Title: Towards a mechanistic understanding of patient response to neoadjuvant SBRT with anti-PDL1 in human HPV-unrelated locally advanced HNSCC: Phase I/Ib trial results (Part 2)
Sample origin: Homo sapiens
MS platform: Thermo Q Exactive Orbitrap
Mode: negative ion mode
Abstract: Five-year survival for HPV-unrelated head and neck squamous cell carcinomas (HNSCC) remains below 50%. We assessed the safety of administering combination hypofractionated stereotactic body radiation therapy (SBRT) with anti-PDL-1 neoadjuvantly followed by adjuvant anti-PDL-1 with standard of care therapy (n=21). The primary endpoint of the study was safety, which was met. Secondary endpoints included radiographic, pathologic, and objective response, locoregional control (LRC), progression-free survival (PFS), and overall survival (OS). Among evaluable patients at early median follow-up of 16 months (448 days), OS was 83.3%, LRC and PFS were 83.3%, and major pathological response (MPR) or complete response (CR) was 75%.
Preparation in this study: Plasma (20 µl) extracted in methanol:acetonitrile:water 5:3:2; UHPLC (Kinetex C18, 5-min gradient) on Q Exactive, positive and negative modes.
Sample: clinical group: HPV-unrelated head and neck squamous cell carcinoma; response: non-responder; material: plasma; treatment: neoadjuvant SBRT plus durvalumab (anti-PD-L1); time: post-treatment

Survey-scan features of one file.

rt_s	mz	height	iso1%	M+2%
65	168.040	1.2e4	-	-
65	170.056	1.1e4	-	-
65	123.030	8.3e3	-	-
65	66.016	6.6e3	-	-
65	130.013	6.4e3	-	-
65	104.011	4.9e3	-	-
65	122.035	1.3e5	6	-
65	107.024	1.2e5	-	-
65	172.993	1.1e5	-	-
65	125.034	1.0e5	6	-
65	187.009	7.9e4	-	-
65	111.019	7.9e4	-	-
65	114.018	6.9e4	-	-
65	96.008	6.2e4	-	-
65	137.034	4.8e4	-	-
65	130.982	3.8e4	-	-
65	156.894	3.2e4	-	-
65	123.019	3.2e4	-	-
65	150.030	2.6e4	-	-
65	166.061	2.5e4	-	-
65	155.045	2.4e4	-	-
65	143.045	2.2e4	-	-
65	132.029	2.1e4	-	-
65	174.991	2.1e4	-	-
65	102.987	1.4e4	-	-
65	85.998	1.2e4	-	-
65	200.836	1.1e4	-	-
65	194.056	7.6e3	-	-
65	205.072	7.5e3	-	-
65	99.055	7.4e3	-	-
65	119.060	7.1e3	-	-
65	177.077	7.0e3	-	-
65	159.040	6.7e3	-	-
65	176.969	6.6e3	-	-
65	206.897	6.5e3	-	-
65	146.071	6.2e3	-	-
65	176.046	6.1e3	-	-
65	138.909	5.6e3	-	-
65	131.000	5.2e3	-	-
65	184.072	5.1e3	-	-
66	129.018	7.0e3	-	-
66	240.981	6.8e3	-	-
66	158.046	4.5e3	-	-
66	222.976	6.7e3	-	-
66	118.931	6.1e3	-	-
66	180.965	5.2e3	-	-
66	138.889	5.0e3	-	-
67	208.960	1.4e4	-	-
67	148.014	5.7e3	-	-
67	232.921	5.5e3	-	-
67	138.030	3.0e4	-	-
67	154.050	6.2e3	-	-
67	140.001	5.8e3	-	-
67	147.055	5.6e3	-	-
67	199.097	5.2e3	-	-
68	118.003	2.2e4	-	-
68	165.041	1.4e4	-	-
68	117.019	8.5e3	-	-
68	144.019	6.6e3	-	-
68	131.035	1.5e4	-	-
68	169.122	5.0e3	-	-
68	123.008	4.8e3	-	-
69	134.972	1.7e4	-	-
69	76.002	1.3e4	-	-
69	131.045	1.2e4	-	-
69	97.028	7.7e3	-	-
69	76.011	5.2e3	-	-
69	68.995	4.2e3	-	-
69	171.019	6.6e3	-	-
70	195.051	5.6e3	-	-
70	118.927	5.1e3	-	-
71	172.993	1.1e5	-	-
71	72.992	7.9e4	-	-
71	152.045	3.6e4	-	-
71	126.030	2.6e4	-	-
71	96.019	2.0e4	-	-
71	139.014	9.5e3	-	-
71	325.818	9.1e3	-	-
71	204.063	9.0e3	-	-
71	167.045	9.0e3	-	-
71	174.946	6.9e3	-	-
71	171.040	6.6e3	-	-
71	197.053	5.7e3	-	-
71	146.996	5.5e3	-	-
71	112.026	5.5e3	-	-
71	226.966	5.4e3	-	-
71	101.974	5.4e3	-	-
71	102.932	4.6e3	-	-
72	108.019	8.4e4	-	-
72	98.011	8.6e3	-	-
72	183.102	7.2e3	-	-
72	121.014	5.1e3	-	-
72	131.035	1.5e4	-	-
72	140.071	6.9e3	-	-
72	138.055	5.3e3	-	-
72	135.038	4.8e3	-	-
73	107.011	1.3e4	-	-
73	177.041	6.9e3	-	-
73	232.921	5.6e3	-	-
73	79.016	5.2e3	-	-
73	147.019	4.7e3	-	-
73	132.019	1.3e4	-	-
73	213.149	4.7e3	-	-
74	83.995	6.6e3	-	-
74	151.025	5.3e3	-	-
74	102.001	5.2e3	-	-
74	170.081	4.5e3	-	-
74	204.085	3.8e3	-	-
74	232.059	2.8e4	-	-
74	147.044	2.2e4	-	-
74	232.975	5.1e3	-	-
74	123.008	4.9e3	-	-
75	93.008	5.7e4	-	-
75	193.910	5.2e4	-	-
75	124.014	5.0e4	-	-
75	115.014	2.6e4	-	-
75	136.014	1.5e4	-	-
75	197.042	1.2e4	-	-
75	107.995	1.1e4	-	-
75	149.034	8.8e3	-	-
75	180.041	8.1e3	-	-
75	162.030	7.5e3	-	-
75	125.023	7.2e3	-	-
75	207.945	3.8e3	-	-
75	97.003	4.2e4	-	-
75	135.019	2.0e4	-	-
76	142.025	9.5e3	-	-
76	196.905	5.7e3	-	-
76	176.949	1.2e4	-	-
76	89.924	7.8e3	-	-
76	154.946	7.7e3	-	-
76	171.077	6.8e3	-	-
76	158.035	6.1e3	-	-
76	214.072	5.9e3	-	-
76	134.071	5.4e3	-	-
76	128.009	5.2e3	-	-
76	134.046	4.8e3	-	-
77	156.920	6.6e3	-	-
77	121.941	5.9e3	-	-
77	108.923	3.9e3	-	-
78	120.019	3.9e4	-	-
78	147.920	5.6e3	-	-
78	100.014	5.6e3	-	-
78	90.008	6.6e4	-	-
78	146.937	5.7e3	-	-
78	257.925	5.0e3	-	-
78	154.013	3.8e3	-	-
79	94.003	3.0e4	-	-
79	112.003	1.6e4	-	-
79	124.998	1.1e4	-	-
79	109.014	5.8e3	-	-
79	166.025	5.7e3	-	-
79	133.014	5.4e3	-	-
79	151.014	4.5e3	-	-
79	106.927	1.3e4	-	-
79	148.949	9.0e3	-	-
79	135.066	4.8e3	-	-
79	105.959	4.7e3	-	-
79	207.105	4.1e3	-	-
80	222.030	3.9e3	-	-
81	187.097	2.5e4	-	-
81	131.035	1.3e4	-	-
81	172.141	4.9e3	-	-
82	201.077	3.7e3	-	-
82	109.998	5.8e3	-	-
82	106.016	5.6e3	-	-
82	192.077	4.4e3	-	-
82	178.948	4.1e3	-	-
83	183.926	4.7e4	-	-
83	115.001	6.8e3	-	-
83	158.035	6.0e3	-	-
83	143.034	5.4e3	-	-
83	352.997	4.8e3	-	-
83	162.954	4.3e3	-	-
83	134.060	2.2e4	-	-
83	192.928	1.5e4	-	-
83	190.050	9.4e3	-	-
83	246.038	8.4e3	-	-
83	153.867	5.3e3	-	-
83	174.946	5.2e3	-	-
83	102.063	4.5e3	-	-
83	147.055	4.4e3	-	-
83	134.071	4.3e3	-	-
84	158.938	4.5e3	-	-
85	207.077	8.6e3	-	-
85	129.016	7.1e3	-	-
85	86.006	5.9e3	-	-
85	196.905	5.2e3	-	-
85	188.905	4.1e3	-	-
85	88.987	2.9e4	-	-
85	167.056	5.2e3	-	-
85	118.927	4.8e3	-	-
85	226.966	4.7e3	-	-
85	93.044	4.7e3	-	-
85	76.011	4.0e3	-	-
86	137.054	7.2e3	-	-
86	139.075	4.7e3	-	-
86	112.026	4.4e3	-	-
87	146.937	6.1e3	-	-
87	101.974	5.5e3	-	-
